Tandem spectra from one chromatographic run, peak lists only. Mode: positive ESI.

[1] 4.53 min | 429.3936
mz=67.0576 int=5, mz=81.0722 int=3, mz=88.1136 int=3, mz=109.1016 int=65
mz=127.1114 int=8, mz=249.0662 int=3, mz=267.2677 int=4, mz=393.3702 int=49
mz=411.3812 int=100, mz=429.3909 int=12

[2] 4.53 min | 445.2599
mz=164.9889 int=11, mz=178.9999 int=30, mz=194.9255 int=7, mz=262.9142 int=6
mz=296.9882 int=8, mz=333.0952 int=4, mz=341.0232 int=18, mz=361.1474 int=9
mz=427.2488 int=100, mz=445.2646 int=5

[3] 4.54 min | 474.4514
mz=147.0195 int=10, mz=148.0234 int=3, mz=165.0303 int=4, mz=210.9905 int=3
mz=229.0016 int=4, mz=305.0328 int=3, mz=361.0957 int=5, mz=362.0967 int=9
mz=417.1584 int=23, mz=418.1618 int=100

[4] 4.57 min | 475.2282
mz=147.0214 int=8, mz=148.0241 int=4, mz=149.0264 int=3, mz=229.0074 int=3
mz=362.1004 int=4, mz=363.0985 int=8, mz=417.1523 int=8, mz=418.1632 int=27
mz=419.1630 int=100, mz=475.2268 int=63

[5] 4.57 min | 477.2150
mz=215.1432 int=11, mz=223.0516 int=17, mz=243.1734 int=4, mz=271.2039 int=17
mz=279.1141 int=28, mz=305.0334 int=15, mz=335.1773 int=56, mz=361.0959 int=38
mz=417.1589 int=100, mz=477.2146 int=5

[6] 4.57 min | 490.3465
mz=83.0865 int=5, mz=100.1133 int=67, mz=249.0688 int=6, mz=305.1292 int=15
mz=361.1924 int=51, mz=391.2816 int=6, mz=417.2576 int=38, mz=473.3183 int=100

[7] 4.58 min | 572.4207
mz=100.1133 int=13, mz=279.1145 int=5, mz=335.1759 int=16, mz=361.0964 int=10
mz=361.1973 int=5, mz=417.1562 int=63, mz=417.2568 int=8, mz=473.2193 int=9
mz=473.3205 int=8, mz=572.4201 int=100

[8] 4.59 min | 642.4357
mz=119.0858 int=22, mz=239.2348 int=4, mz=385.2952 int=14, mz=487.3433 int=8
mz=505.3515 int=25, mz=569.2569 int=8, mz=624.3212 int=6, mz=625.3225 int=54
mz=625.4072 int=100, mz=642.4329 int=66

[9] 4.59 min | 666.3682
mz=279.1154 int=2, mz=335.1749 int=3, mz=433.1552 int=3, mz=453.1217 int=3
mz=509.1833 int=13, mz=565.2434 int=9, mz=621.3076 int=100, mz=666.3657 int=100

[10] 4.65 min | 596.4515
mz=151.0755 int=31, mz=175.0794 int=7, mz=399.3965 int=9, mz=417.3748 int=100
mz=417.3964 int=3, mz=441.3472 int=3, mz=441.3887 int=3, mz=543.3974 int=15
mz=561.4816 int=10, mz=596.4490 int=72

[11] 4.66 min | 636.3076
mz=335.1779 int=8, mz=509.1699 int=16, mz=522.9389 int=6, mz=565.2070 int=2
mz=565.2214 int=10, mz=565.2521 int=14, mz=621.3112 int=100

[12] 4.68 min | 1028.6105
mz=335.1787 int=2, mz=509.1848 int=5, mz=565.2481 int=9, mz=621.3083 int=100
mz=638.3356 int=33, mz=1028.6080 int=13

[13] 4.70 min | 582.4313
mz=129.0563 int=5, mz=147.0681 int=6, mz=223.0487 int=5, mz=335.1810 int=6
mz=413.3252 int=67, mz=431.3347 int=73, mz=509.1833 int=30, mz=565.2457 int=100
mz=565.4072 int=65, mz=582.4345 int=19

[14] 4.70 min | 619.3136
mz=337.1509 int=21, mz=465.2662 int=100

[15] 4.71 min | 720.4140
mz=55.0572 int=1, mz=83.0869 int=3, mz=100.1129 int=21, mz=433.1515 int=1
mz=509.1808 int=2, mz=565.2449 int=1, mz=621.3082 int=24, mz=718.1106 int=2
mz=720.4105 int=100

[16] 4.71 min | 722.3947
mz=100.1130 int=22, mz=101.1147 int=10, mz=102.1285 int=37, mz=509.1828 int=6
mz=565.2466 int=6, mz=621.3077 int=100, mz=622.3085 int=5, mz=623.3120 int=16

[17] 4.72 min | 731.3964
mz=111.0600 int=5, mz=111.0912 int=45, mz=184.0759 int=3, mz=621.2883 int=4
mz=621.3123 int=11, mz=622.3240 int=4, mz=643.2880 int=96, mz=713.5522 int=5
mz=714.5385 int=2, mz=731.3927 int=100

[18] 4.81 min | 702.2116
mz=184.0742 int=9, mz=223.0632 int=11, mz=281.0519 int=13, mz=341.0182 int=22
mz=355.0700 int=48, mz=371.1010 int=44, mz=429.0891 int=34, mz=445.1204 int=31
mz=667.1733 int=10, mz=702.2123 int=100

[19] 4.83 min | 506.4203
mz=88.0770 int=34, mz=88.1132 int=100, mz=100.1132 int=2, mz=407.2288 int=3
mz=419.3094 int=2, mz=446.2425 int=3, mz=453.2213 int=2, mz=489.2153 int=2

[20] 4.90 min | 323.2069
mz=98.9793 int=16, mz=180.0908 int=13, mz=180.1101 int=6, mz=219.0191 int=14
mz=240.1391 int=20, mz=240.1697 int=25, mz=262.9794 int=8, mz=262.9931 int=8
mz=305.2904 int=17, mz=323.2068 int=100

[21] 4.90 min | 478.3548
mz=88.0771 int=34, mz=88.1134 int=100, mz=149.0220 int=5, mz=280.1145 int=3
mz=297.1275 int=5, mz=336.1779 int=3, mz=391.2802 int=4, mz=450.2044 int=5
mz=460.1888 int=5, mz=478.3557 int=54

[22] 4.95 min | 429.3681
mz=88.1148 int=11, mz=100.1143 int=6, mz=101.1137 int=4, mz=137.0998 int=4
mz=165.0918 int=100, mz=179.1065 int=10, mz=205.1212 int=4, mz=270.1707 int=5
mz=369.2469 int=4, mz=383.3334 int=19

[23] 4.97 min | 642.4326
mz=105.0713 int=13, mz=119.0851 int=15, mz=355.0777 int=8, mz=385.2902 int=19
mz=601.4533 int=21, mz=625.3049 int=19, mz=625.3232 int=47, mz=625.3631 int=19
mz=625.3975 int=31, mz=625.4183 int=100

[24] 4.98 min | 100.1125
mz=53.0422 int=4, mz=55.0578 int=100, mz=83.0879 int=74, mz=100.1148 int=68

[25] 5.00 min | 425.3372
mz=88.1135 int=5, mz=101.1095 int=6, mz=239.1466 int=15, mz=240.1489 int=6
mz=257.1102 int=10, mz=313.1790 int=4, mz=326.2843 int=23, mz=326.3004 int=5
mz=407.3925 int=10, mz=425.3344 int=100

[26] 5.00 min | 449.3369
mz=59.0623 int=82, mz=350.1791 int=4, mz=350.3370 int=11, mz=350.3574 int=6
mz=449.3344 int=100

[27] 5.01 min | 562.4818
mz=83.0857 int=6, mz=88.1135 int=13, mz=100.1130 int=68, mz=479.2628 int=22
mz=562.4791 int=100

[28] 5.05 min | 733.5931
mz=184.0730 int=27, mz=675.5417 int=100, mz=733.5935 int=17

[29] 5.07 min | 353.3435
mz=69.0721 int=62, mz=83.0894 int=9, mz=114.0568 int=20, mz=127.0871 int=61
mz=154.0942 int=18, mz=252.1492 int=15, mz=254.1220 int=23, mz=285.2835 int=100
mz=311.2071 int=33, mz=336.2828 int=17

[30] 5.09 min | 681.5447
mz=59.0614 int=1, mz=468.4792 int=2, mz=474.4700 int=3, mz=492.4759 int=1
mz=498.4833 int=13, mz=509.1891 int=2, mz=565.2545 int=2, mz=621.3129 int=9
mz=622.4767 int=29, mz=681.5496 int=100

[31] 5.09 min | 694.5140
mz=184.0701 int=1, mz=252.2344 int=1, mz=280.2590 int=1, mz=448.7799 int=2
mz=474.4629 int=7, mz=492.4772 int=9, mz=579.5319 int=14, mz=654.4182 int=2
mz=664.9786 int=10, mz=694.5154 int=100

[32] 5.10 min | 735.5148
mz=184.0734 int=25, mz=185.0761 int=10, mz=617.1826 int=6, mz=638.4391 int=11
mz=638.4588 int=5, mz=676.5424 int=20, mz=677.5443 int=100, mz=697.5240 int=15
mz=705.4942 int=9, mz=735.5150 int=33

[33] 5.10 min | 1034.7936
mz=514.4655 int=3, mz=638.4465 int=14, mz=697.5220 int=100, mz=698.5350 int=5
mz=1034.7914 int=65

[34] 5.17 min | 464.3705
mz=74.0991 int=58, mz=100.1104 int=16, mz=280.1374 int=8, mz=343.0146 int=9
mz=363.1791 int=13, mz=381.2148 int=10, mz=446.3997 int=13, mz=447.1261 int=13
mz=447.3410 int=9, mz=464.3764 int=100

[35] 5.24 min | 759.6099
mz=184.0733 int=26, mz=701.5577 int=100, mz=759.6058 int=19

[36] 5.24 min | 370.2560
mz=118.9184 int=5, mz=136.9304 int=2, mz=162.9457 int=36, mz=173.1296 int=1
mz=184.0760 int=1, mz=222.0231 int=6, mz=262.2516 int=16, mz=353.3387 int=5
mz=361.2515 int=26, mz=370.2586 int=100

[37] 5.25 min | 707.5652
mz=184.0749 int=1, mz=500.4875 int=2, mz=518.4827 int=1, mz=518.4996 int=1
mz=524.4990 int=12, mz=648.4929 int=22, mz=705.3320 int=1, mz=707.5620 int=100

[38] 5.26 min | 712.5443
mz=184.0730 int=33, mz=500.4736 int=4, mz=518.5088 int=3, mz=540.4728 int=24
mz=541.4771 int=3, mz=621.3385 int=2, mz=664.4641 int=38, mz=701.5574 int=100
mz=702.5659 int=3, mz=712.5372 int=86

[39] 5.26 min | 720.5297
mz=100.1121 int=3, mz=500.4808 int=3, mz=518.4929 int=3, mz=621.3463 int=100
mz=690.9919 int=3, mz=720.5303 int=37

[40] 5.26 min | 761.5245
mz=184.0731 int=26, mz=185.0759 int=7, mz=219.1751 int=13, mz=632.3439 int=5
mz=688.4045 int=4, mz=702.5666 int=18, mz=703.5641 int=100, mz=723.5389 int=11
mz=731.5192 int=10, mz=744.4506 int=4

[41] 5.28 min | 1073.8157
mz=540.4749 int=3, mz=664.4628 int=12, mz=723.5367 int=100, mz=724.5403 int=7
mz=1073.8096 int=73

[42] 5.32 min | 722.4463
mz=100.1138 int=1, mz=101.1083 int=2, mz=102.1286 int=3, mz=621.3483 int=5
mz=622.3500 int=23, mz=623.3522 int=69, mz=722.4510 int=100

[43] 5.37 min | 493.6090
mz=100.1123 int=13, mz=101.1184 int=11, mz=102.1286 int=39, mz=103.1341 int=20
mz=307.1130 int=11, mz=364.1771 int=24, mz=430.3795 int=52, mz=445.3700 int=21
mz=448.3466 int=61, mz=476.2997 int=100

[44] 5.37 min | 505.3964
mz=59.0628 int=51, mz=100.1140 int=5, mz=422.1937 int=8, mz=470.3655 int=14
mz=488.3244 int=7, mz=505.4030 int=100

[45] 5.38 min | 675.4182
mz=184.0724 int=86, mz=617.1849 int=2, mz=657.5336 int=2, mz=675.4229 int=100

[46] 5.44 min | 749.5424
mz=184.0724 int=18, mz=185.0754 int=6, mz=566.4891 int=63, mz=652.4675 int=6
mz=689.9813 int=2, mz=690.4787 int=100, mz=690.5615 int=9, mz=691.5642 int=67
mz=711.5393 int=11, mz=719.5229 int=8

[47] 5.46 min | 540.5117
mz=59.0670 int=32, mz=100.1114 int=10, mz=241.2240 int=8, mz=264.2737 int=3
mz=327.1975 int=12, mz=441.3339 int=7, mz=540.5101 int=100

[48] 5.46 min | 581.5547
mz=100.1140 int=4, mz=252.2712 int=5, mz=264.2683 int=55, mz=282.2778 int=5
mz=446.4327 int=15, mz=464.4454 int=100, mz=482.4609 int=51, mz=564.4860 int=3
mz=581.5583 int=24

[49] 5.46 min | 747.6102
mz=184.0733 int=26, mz=689.5580 int=100, mz=747.6043 int=25

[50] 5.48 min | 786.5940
mz=184.0732 int=21, mz=601.5121 int=3, mz=645.4817 int=3, mz=712.5414 int=2
mz=727.5552 int=2, mz=727.5809 int=3, mz=728.5719 int=67, mz=768.5535 int=3
mz=769.5504 int=3, mz=786.5940 int=100

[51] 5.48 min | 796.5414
mz=184.0747 int=1, mz=465.2375 int=1, mz=528.4646 int=2, mz=591.5023 int=1
mz=613.4774 int=10, mz=652.4622 int=4, mz=711.5356 int=11, mz=737.4745 int=11
mz=790.5166 int=1, mz=796.5405 int=100

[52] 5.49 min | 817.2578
mz=59.0617 int=5, mz=179.1087 int=7, mz=219.1728 int=13, mz=632.3287 int=5
mz=730.5016 int=3, mz=730.5407 int=5, mz=754.5093 int=4, mz=759.5569 int=6
mz=800.5077 int=4, mz=817.2546 int=100

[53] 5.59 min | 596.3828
mz=327.0730 int=5, mz=383.1376 int=14, mz=439.1821 int=5, mz=439.2037 int=34
mz=495.2636 int=33, mz=551.3253 int=50, mz=596.3854 int=100

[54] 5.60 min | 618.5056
mz=83.0877 int=1, mz=88.1132 int=9, mz=100.1130 int=19, mz=177.0453 int=2
mz=385.3305 int=23, mz=519.4032 int=2, mz=559.4292 int=3, mz=562.3540 int=3
mz=562.3641 int=5, mz=618.5051 int=100

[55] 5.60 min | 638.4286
mz=88.1135 int=18, mz=223.0535 int=4, mz=279.1140 int=3, mz=335.1741 int=5
mz=453.1286 int=4, mz=509.1851 int=16, mz=551.3331 int=2, mz=565.2472 int=11
mz=621.3074 int=72, mz=638.4227 int=100

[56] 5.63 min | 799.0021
mz=184.0706 int=100, mz=554.4767 int=87, mz=613.5105 int=13, mz=799.0024 int=30

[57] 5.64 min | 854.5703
mz=184.0724 int=12, mz=577.5154 int=25, mz=794.5004 int=1, mz=837.5428 int=3
mz=854.5634 int=100

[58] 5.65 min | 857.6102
mz=74.0983 int=25, mz=184.0716 int=35, mz=476.3082 int=11, mz=578.5287 int=12
mz=579.5198 int=13, mz=580.5330 int=15, mz=756.5474 int=100, mz=757.5491 int=37
mz=758.5585 int=54, mz=813.5085 int=16

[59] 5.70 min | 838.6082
mz=184.0725 int=11, mz=780.5502 int=100, mz=838.6014 int=25

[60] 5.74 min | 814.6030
mz=184.0731 int=13, mz=756.5526 int=100, mz=814.6036 int=20

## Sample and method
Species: Homo sapiens
Sample: material: plasma; clinical group: scleroderma with PAH; method: reversed-phase LC-MS, positive mode, QTOF; treatment: peak exercise
Study: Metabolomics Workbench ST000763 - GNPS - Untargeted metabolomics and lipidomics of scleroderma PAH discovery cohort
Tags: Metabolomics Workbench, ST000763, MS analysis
